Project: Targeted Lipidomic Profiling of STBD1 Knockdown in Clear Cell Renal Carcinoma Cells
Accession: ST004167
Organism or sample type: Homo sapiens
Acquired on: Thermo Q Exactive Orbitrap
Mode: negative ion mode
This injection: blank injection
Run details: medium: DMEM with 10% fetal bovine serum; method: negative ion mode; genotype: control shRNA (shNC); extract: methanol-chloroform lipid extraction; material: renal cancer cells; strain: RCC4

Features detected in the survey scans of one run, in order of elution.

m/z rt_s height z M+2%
293.8698 33 6.1e4 - -
393.7950 33 4.8e4 - -
256.8740 33 3.9e4 - -
281.7872 33 2.7e4 - -
321.7681 33 2.2e4 - -
328.7793 33 2.1e4 - -
340.8597 33 1.5e4 - -
301.7754 35 9.1e4 - -
447.8175 35 7.0e4 1 -
691.8349 35 5.3e4 - -
221.8298 35 5.2e4 - -
213.8190 35 3.2e4 - -
522.9047 35 3.1e4 - -
220.8326 35 3.1e4 - -
451.8572 35 2.8e4 - -
213.9184 35 2.6e4 - -
371.8340 35 2.6e4 - -
566.8357 35 2.4e4 - -
383.8916 35 2.4e4 - -
311.2017 35 1.9e4 - -
489.8052 35 1.8e4 - -
449.7296 35 1.8e4 - -
327.8885 36 6.0e4 - -
213.8513 36 4.5e4 - -
356.8317 36 3.5e4 - -
229.8538 36 3.1e4 - -
578.8572 36 2.7e4 - -
328.7211 36 2.5e4 - -
314.8350 36 2.0e4 - -
456.8498 36 1.6e4 - -
306.9065 38 3.2e4 - -
258.8719 38 2.6e4 - -
480.8576 38 2.6e4 - -
556.8583 38 2.6e4 - -
401.9390 38 2.5e4 - -
203.8629 38 2.5e4 - -
215.8170 38 2.4e4 - -
445.9361 38 1.8e4 - -
387.8850 38 1.5e4 - -
260.8989 39 1.1e5 - -
298.8935 39 9.4e4 - -
338.9459 39 6.5e4 - -
426.8135 39 5.0e4 - -
510.8682 39 2.3e4 - -
408.9281 39 2.1e4 - -
387.2391 39 2.0e4 - -
232.7930 41 1.3e4 - -
217.8652 43 8.4e4 - -
249.9703 43 4.7e4 - -
216.9337 46 9.0e4 - -
201.0765 46 7.2e4 - -
285.0312 49 9.3e4 - -
279.0892 49 8.7e4 - -
216.0486 49 6.1e4 - -
286.0002 49 3.1e4 - -
620.8460 50 8.7e4 - -
222.8405 50 8.7e4 - -
341.9407 50 8.6e4 - -
310.9244 50 6.8e4 - -
542.8292 50 3.9e4 - -
376.9483 50 3.0e4 - -
552.8589 52 1.1e5 - -
244.9682 52 1.1e5 - -
241.9736 52 7.6e4 - -
400.2132 52 5.0e4 - -
756.8213 52 4.8e4 - -
772.7946 52 3.9e4 - -
856.7570 52 2.4e4 - -
720.7827 53 4.3e4 - -
788.7709 53 3.6e4 - -
315.9896 53 2.4e4 - -
223.0281 55 6.4e4 - -
804.7428 55 3.0e4 - -
280.0618 55 2.8e4 - -
872.7274 55 2.2e4 - -
329.2337 57 7.7e4 - -
299.0992 57 7.7e4 - -
242.9368 57 6.9e4 - -
257.1395 57 6.7e4 - -
516.8191 57 5.9e4 - -
227.1287 57 5.6e4 - -
510.2184 57 5.3e4 - -
652.7944 57 5.3e4 - -
668.7688 57 4.7e4 - -
364.8697 57 4.1e4 - -
213.1128 57 3.8e4 - -
217.1443 57 3.8e4 - -
317.1396 57 3.2e4 - -
271.0283 57 3.0e4 - -
213.1493 57 2.9e4 - -
600.7822 57 2.5e4 - -
258.1824 57 2.4e4 - -
367.2644 57 2.2e4 - -
289.1296 57 1.2e4 - -
500.8451 58 1.1e5 - -
570.1204 58 1.1e5 1 -
297.1531 58 1.0e5 - -
253.1446 58 1.0e5 - -
241.1444 58 9.1e4 - -
311.2019 58 9.0e4 - -
